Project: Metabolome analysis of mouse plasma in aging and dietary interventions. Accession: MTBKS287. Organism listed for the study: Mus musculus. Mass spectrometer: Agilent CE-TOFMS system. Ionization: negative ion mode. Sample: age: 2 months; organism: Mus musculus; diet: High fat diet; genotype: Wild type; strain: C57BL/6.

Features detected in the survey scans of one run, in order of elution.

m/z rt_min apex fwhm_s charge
61.454 1.61 1.8e3 5 -
77.024 1.61 1.7e3 17 -
120.396 1.62 4.6e3 4 -
118.090 1.62 1.9e3 5 -
92.571 1.63 1.6e3 6 -
121.175 1.64 2.4e3 7 -
120.274 1.65 5.3e3 5 -
60.464 1.66 4.1e3 4 -
120.971 1.67 2.4e3 5 -
61.318 1.67 2.0e3 5 -
61.682 1.67 1.5e3 8 -
61.272 1.70 2.1e3 5 -
118.363 1.70 1.9e3 5 -
124.040 1.71 3.3e3 3 -
106.025 1.71 1.9e3 6 -
60.166 1.72 6.8e3 17 -
61.646 1.72 1.6e3 7 -
92.191 1.73 4.7e3 8 -
58.695 1.73 4.0e3 9 -
61.299 1.73 2.1e3 5 -
118.806 1.73 1.5e3 11 -
60.206 1.74 6.3e3 6 -
118.047 1.74 1.8e3 7 -
121.689 1.74 1.5e3 6 -
106.021 1.75 2.3e3 3 -
59.797 1.76 9.7e3 7 -
120.728 1.76 2.8e3 5 -
61.144 1.76 2.3e3 7 -
61.436 1.76 1.9e3 5 -
118.628 1.76 1.6e3 3 -
119.771 1.78 9.2e3 9 -
194.984 1.78 3.1e3 21 -
61.395 1.78 1.9e3 7 -
120.753 1.81 3.0e3 5 -
121.426 1.81 1.7e3 5 -
682.021 1.81 1.6e3 74 -
194.989 1.82 2.7e3 13 -
121.310 1.82 2.2e3 5 -
344.977 1.82 1.5e3 82 -
60.166 1.84 6.5e3 5 -
120.293 1.86 5.2e3 7 -
58.937 1.86 4.4e3 4 -
92.314 1.86 3.3e3 7 -
120.677 1.86 3.3e3 4 -
121.849 1.86 1.4e3 5 -
120.242 1.88 5.6e3 4 -
91.035 1.88 1.9e3 7 -
77.022 1.88 1.6e3 3 -
118.173 1.89 2.0e3 11 -
120.920 1.90 2.4e3 9 -
59.923 1.91 7.9e3 4 -
122.036 1.91 2.7e3 3 -
123.989 1.91 2.3e3 7 -
92.638 1.91 1.4e3 8 -
60.184 1.92 6.8e3 67 -
60.781 1.92 2.7e3 5 -
118.286 1.92 1.9e3 6 -
58.820 1.93 4.2e3 7 -
118.135 1.95 1.8e3 7 -
59.891 1.96 8.2e3 3 -
60.365 1.96 4.8e3 5 -
61.409 1.98 1.8e3 5 -
61.090 1.99 2.8e3 5 -
106.021 1.99 2.3e3 9 -
60.754 2.00 3.0e3 4 -
121.766 2.00 1.6e3 5 -
61.792 2.00 1.5e3 6 -
61.765 2.00 1.5e3 7 -
58.713 2.01 4.0e3 6 -
61.153 2.01 2.4e3 8 -
92.133 2.02 1.0e4 12 -
58.941 2.03 4.3e3 7 -
119.988 2.04 6.3e3 11 -
92.291 2.06 3.3e3 6 -
60.681 2.06 3.1e3 6 -
60.949 2.06 2.4e3 5 -
60.166 2.08 6.7e3 15 -
118.527 2.08 2.0e3 7 -
61.481 2.08 1.7e3 4 -
120.173 2.10 7.2e3 11 -
60.374 2.10 4.7e3 3 -
60.654 2.10 3.1e3 4 -
121.278 2.10 2.1e3 9 -
61.518 2.10 1.8e3 7 -
92.224 2.11 4.2e3 13 -
92.447 2.11 2.3e3 6 -
106.025 2.11 2.1e3 10 -
92.162 2.12 5.7e3 9 -
60.333 2.12 5.2e3 7 -
294.981 2.12 2.1e3 126 -
682.029 2.12 1.5e3 9 -
120.510 2.13 3.7e3 5 -
120.856 2.13 2.6e3 9 -
91.035 2.13 2.6e3 7 -
77.022 2.13 1.7e3 7 -
120.281 2.14 5.2e3 5 -
92.190 2.14 4.9e3 15 -
60.536 2.14 3.6e3 7 -
120.313 2.15 5.0e3 5 -
122.045 2.15 2.8e3 4 -
124.036 2.16 3.6e3 215 -
120.626 2.16 3.2e3 7 -
58.865 2.18 4.0e3 10 -
120.472 2.18 3.9e3 6 -
60.392 2.19 4.5e3 6 -
118.185 2.21 2.1e3 5 -
118.097 2.21 2.0e3 6 -
118.882 2.21 1.7e3 10 -
61.600 2.21 1.6e3 6 -
118.362 2.22 1.9e3 12 -
61.573 2.22 1.7e3 5 -
58.941 2.23 4.3e3 3 -
60.355 2.25 4.8e3 6 -
344.977 2.25 1.5e3 71 -
94.991 2.27 1.5e3 12 -
60.500 2.29 3.8e3 5 -
60.817 2.29 2.8e3 11 -
60.121 2.30 8.4e3 6 -
91.036 2.30 1.9e3 4 -
120.753 2.31 2.9e3 4 -
122.032 2.32 2.8e3 7 -
194.984 2.34 2.9e3 22 -
96.973 2.34 1.8e3 209 -
58.651 2.37 3.9e3 5 -
60.736 2.37 3.0e3 6 -
121.278 2.37 2.1e3 9 -
58.874 2.38 3.8e3 5 -
60.582 2.38 3.4e3 5 -
118.577 2.38 1.7e3 7 -
120.447 2.39 4.2e3 11 -
121.355 2.39 1.9e3 5 -
58.820 2.40 4.1e3 9 -
61.090 2.40 3.0e3 5 -
91.036 2.40 2.5e3 11 -
120.779 2.41 2.9e3 5 -
118.933 2.42 1.8e3 5 -
58.740 2.43 4.2e3 5 -
61.536 2.43 1.7e3 5 -
60.545 2.44 3.7e3 5 -
61.504 2.44 1.7e3 5 -
92.162 2.47 5.7e3 10 -
92.191 2.47 4.6e3 11 -
92.336 2.47 2.9e3 4 -
92.571 2.47 1.7e3 4 -
120.721 2.48 2.9e3 11 -
62.027 2.49 2.6e3 7 -
61.952 2.49 1.4e3 4 -
120.173 2.51 7.1e3 14 -
122.040 2.51 2.8e3 5 -
61.308 2.51 2.1e3 7 -
121.573 2.51 1.6e3 6 -
60.383 2.52 4.4e3 8 -
61.436 2.52 1.7e3 5 -
120.383 2.53 4.6e3 6 -
60.184 2.54 6.5e3 7 -
60.207 2.54 6.0e3 3 -
58.971 2.54 4.1e3 5 -
118.882 2.54 1.7e3 5 -
61.582 2.54 1.6e3 3 -
92.133 2.55 1.1e4 21 -
58.598 2.55 3.5e3 5 -
121.182 2.55 2.4e3 7 -
58.740 2.57 4.1e3 5 -
92.246 2.57 3.9e3 5 -
92.291 2.57 3.4e3 6 -
194.988 2.58 2.9e3 7 -
123.989 2.58 2.2e3 15 -
60.772 2.60 2.9e3 4 -
118.109 2.60 1.8e3 4 -
77.023 2.61 1.9e3 16 -
58.722 2.63 4.4e3 6 -
60.473 2.63 4.1e3 5 -
118.984 2.63 1.7e3 7 -
92.133 2.64 1.0e4 6 -
94.991 2.64 1.7e3 64 -
682.021 2.64 1.6e3 17 -
106.021 2.65 2.1e3 7 -
118.958 2.65 1.8e3 13 -
92.559 2.65 1.8e3 5 -
58.578 2.68 3.2e3 6 -
61.226 2.68 2.2e3 7 -
61.368 2.68 2.0e3 4 -
94.016 2.69 4.3e3 98 -
61.536 2.70 1.7e3 6 -
60.256 2.71 5.6e3 6 -
92.191 2.72 4.9e3 12 -
194.984 2.73 2.6e3 12 -
92.313 2.75 3.3e3 10 -
60.491 2.78 3.9e3 9 -
60.781 2.78 2.8e3 6 -
60.885 2.78 2.6e3 4 -
62.031 2.78 2.3e3 10 -
118.780 2.78 1.7e3 8 -
60.116 2.79 8.7e3 6 -
120.671 2.79 3.1e3 5 -
77.024 2.79 1.6e3 9 -
61.308 2.80 2.1e3 11 -
92.526 2.83 1.9e3 6 -
118.407 2.84 1.9e3 5 -
121.445 2.84 1.8e3 9 -
58.941 2.86 4.4e3 8 -
58.971 2.86 4.4e3 3 -
194.984 2.86 2.9e3 13 -
134.044 2.86 2.8e3 48 -
120.901 2.87 2.6e3 4 -
123.993 2.87 2.1e3 19 -
121.470 2.87 1.8e3 4 -
59.842 2.88 9.3e3 6 -
120.984 2.88 2.6e3 7 -
92.291 2.89 3.6e3 10 -
92.638 2.89 1.5e3 7 -
58.722 2.90 4.1e3 11 -
58.780 2.90 4.1e3 4 -
120.804 2.91 2.8e3 7 -
134.047 2.91 2.5e3 7 -
120.242 2.92 5.6e3 5 -
119.841 2.94 7.9e3 5 -
120.210 2.94 6.0e3 6 -
92.335 2.94 3.4e3 5 -
60.958 2.94 2.4e3 3 -
60.166 2.96 6.8e3 22 -
60.256 2.96 5.8e3 4 -
92.358 2.96 2.8e3 5 -
61.272 2.96 2.1e3 4 -
118.388 2.96 1.9e3 6 -
59.891 2.97 8.2e3 5 -
120.804 2.97 2.8e3 7 -
61.751 2.97 1.5e3 5 -
120.173 2.98 7.2e3 13 -
92.531 2.98 2.0e3 5 -
61.381 2.98 1.9e3 3 -
118.622 2.99 1.9e3 5 -
59.918 3.00 7.7e3 5 -
60.383 3.00 4.6e3 4 -
106.021 3.00 2.0e3 17 -
58.811 3.01 4.2e3 4 -
92.313 3.01 3.2e3 12 -
62.032 3.01 2.3e3 6 -
61.208 3.01 2.2e3 4 -
120.881 3.02 2.5e3 5 -
92.425 3.02 2.5e3 5 -
58.838 3.03 4.0e3 5 -
92.526 3.03 1.9e3 6 -
94.996 3.03 1.5e3 5 -
120.383 3.04 4.6e3 4 -
58.905 3.04 4.0e3 7 -
121.278 3.04 2.1e3 4 -
120.274 3.06 5.2e3 7 -
118.970 3.08 1.7e3 6 -
118.749 3.08 1.6e3 5 -
60.636 3.09 3.4e3 11 -
61.090 3.09 3.1e3 7 -
120.760 3.09 3.0e3 9 -
118.097 3.10 1.8e3 5 -
61.628 3.10 1.6e3 4 -
118.015 3.11 1.7e3 5 -
61.719 3.11 1.5e3 4 -
60.202 3.12 6.8e3 7 -
118.122 3.12 1.8e3 7 -
92.403 3.13 2.4e3 5 -
121.714 3.13 1.5e3 7 -
60.727 3.14 3.2e3 8 -
92.369 3.14 3.0e3 4 -
682.022 3.14 1.6e3 134 -
58.660 3.16 4.0e3 4 -
120.958 3.17 2.4e3 5 -
60.700 3.19 3.1e3 11 -
61.445 3.19 1.8e3 5 -
58.967 3.20 4.2e3 4 -
122.041 3.20 2.9e3 7 -
120.792 3.20 2.8e3 7 -
123.989 3.20 2.2e3 19 -
155.004 3.20 2.0e3 216 -
118.964 3.20 1.7e3 9 -
92.286 3.21 3.6e3 5 -
118.882 3.21 1.5e3 8 -
60.885 3.22 2.6e3 4 -
61.372 3.22 1.8e3 7 -
60.166 3.23 6.6e3 10 -
60.654 3.26 3.2e3 5 -
60.292 3.27 5.2e3 5 -
194.989 3.27 2.7e3 20 -
120.587 3.28 3.3e3 5 -
119.745 3.29 9.9e3 6 -
120.172 3.29 6.9e3 5 -
61.409 3.29 1.9e3 7 -
92.482 3.30 2.2e3 4 -
59.959 3.31 7.3e3 7 -
60.265 3.31 5.6e3 3 -
62.052 3.33 2.3e3 5 -
118.666 3.35 1.8e3 5 -
58.758 3.37 4.2e3 5 -
121.227 3.39 2.2e3 8 -
118.097 3.40 2.0e3 6 -
120.479 3.42 4.0e3 7 -
194.984 3.42 2.8e3 12 -
61.181 3.42 2.3e3 3 -
120.600 3.45 3.2e3 5 -
61.427 3.45 2.0e3 9 -
60.184 3.46 6.9e3 62 -
58.941 3.46 4.5e3 6 -
60.758 3.46 2.9e3 4 -
58.971 3.47 4.3e3 9 -
60.709 3.47 3.1e3 5 -
60.926 3.47 2.4e3 7 -
121.464 3.47 1.8e3 5 -
61.696 3.47 1.6e3 7 -
92.649 3.47 1.4e3 5 -
123.989 3.48 1.8e3 5 -
60.202 3.49 6.0e3 7 -
120.319 3.49 5.1e3 7 -
92.229 3.50 4.3e3 7 -
60.451 3.50 4.1e3 4 -
75.983 3.50 2.1e3 13 -
60.428 3.52 4.2e3 4 -
61.445 3.52 1.8e3 13 -
118.932 3.52 1.7e3 7 -
92.190 3.53 4.6e3 5 -
60.166 3.55 6.7e3 13 -
62.028 3.55 2.5e3 7 -
58.642 3.56 3.7e3 5 -
106.021 3.56 2.1e3 15 -
61.290 3.56 2.0e3 6 -
61.596 3.56 1.6e3 5 -
60.954 3.57 2.4e3 5 -
72.994 3.57 1.4e3 25 -
92.218 3.58 4.1e3 7 -
121.374 3.58 1.9e3 5 -
121.707 3.58 1.6e3 5 -
92.313 3.59 3.2e3 4 -
60.894 3.59 2.5e3 4 -
118.185 3.60 1.9e3 9 -
61.618 3.60 1.7e3 7 -
62.066 3.60 1.5e3 11 -
60.726 3.61 3.1e3 5 -
121.740 3.61 1.4e3 5 -
120.747 3.62 2.9e3 7 -
194.989 3.62 2.6e3 4 -
123.993 3.62 2.2e3 10 -
118.723 3.62 1.7e3 8 -
344.977 3.62 1.6e3 257 -
94.015 3.63 4.2e3 6 -
60.536 3.63 3.9e3 9 -
118.603 3.63 1.8e3 5 -
61.765 3.65 1.4e3 5 -
120.600 3.66 3.4e3 7 -
118.299 3.66 2.0e3 6 -
92.291 3.67 3.5e3 7 -
61.363 3.68 1.9e3 7 -
60.518 3.69 3.8e3 7 -
61.326 3.69 2.0e3 5 -
121.637 3.69 1.5e3 9 -
134.043 3.70 2.7e3 106 -
121.355 3.70 2.0e3 6 -
60.233 3.71 5.9e3 7 -
60.618 3.72 3.4e3 7 -
61.902 3.73 1.4e3 5 -
120.190 3.75 7.1e3 9 -
62.025 3.75 2.6e3 15 -
58.919 3.76 3.8e3 7 -
120.549 3.76 3.5e3 7 -
60.718 3.76 3.0e3 6 -
60.899 3.76 2.8e3 7 -
118.084 3.76 1.8e3 6 -
118.774 3.76 1.6e3 5 -
194.989 3.77 2.8e3 5 -
118.876 3.77 1.5e3 6 -
65.998 3.78 1.4e3 9 -
60.527 3.79 4.0e3 7 -
60.836 3.79 2.8e3 11 -
106.021 3.79 2.1e3 30 -
60.166 3.80 6.7e3 18 -
58.972 3.80 4.1e3 4 -
58.865 3.80 3.9e3 5 -
92.593 3.80 1.8e3 5 -
91.035 3.80 1.7e3 15 -
92.132 3.82 1.1e4 42 -
60.202 3.82 6.2e3 5 -
92.314 3.82 3.2e3 9 -
92.162 3.83 9.1e3 6 -
60.184 3.83 6.5e3 8 -
60.265 3.83 5.6e3 4 -
92.487 3.83 2.1e3 5 -
61.345 3.83 2.0e3 4 -
118.565 3.85 1.7e3 5 -
60.609 3.86 3.4e3 7 -
58.794 3.88 4.2e3 16 -
120.434 3.88 4.2e3 7 -
122.039 3.88 2.8e3 10 -
123.993 3.88 2.1e3 14 -
121.304 3.88 2.0e3 5 -
118.059 3.88 1.9e3 7 -
94.992 3.88 1.5e3 7 -
119.911 3.89 7.0e3 9 -
120.281 3.90 5.0e3 5 -
94.016 3.90 4.7e3 71 -
60.419 3.90 4.4e3 10 -
61.253 3.90 2.2e3 8 -
194.989 3.91 2.6e3 4 -
118.091 3.92 1.9e3 5 -
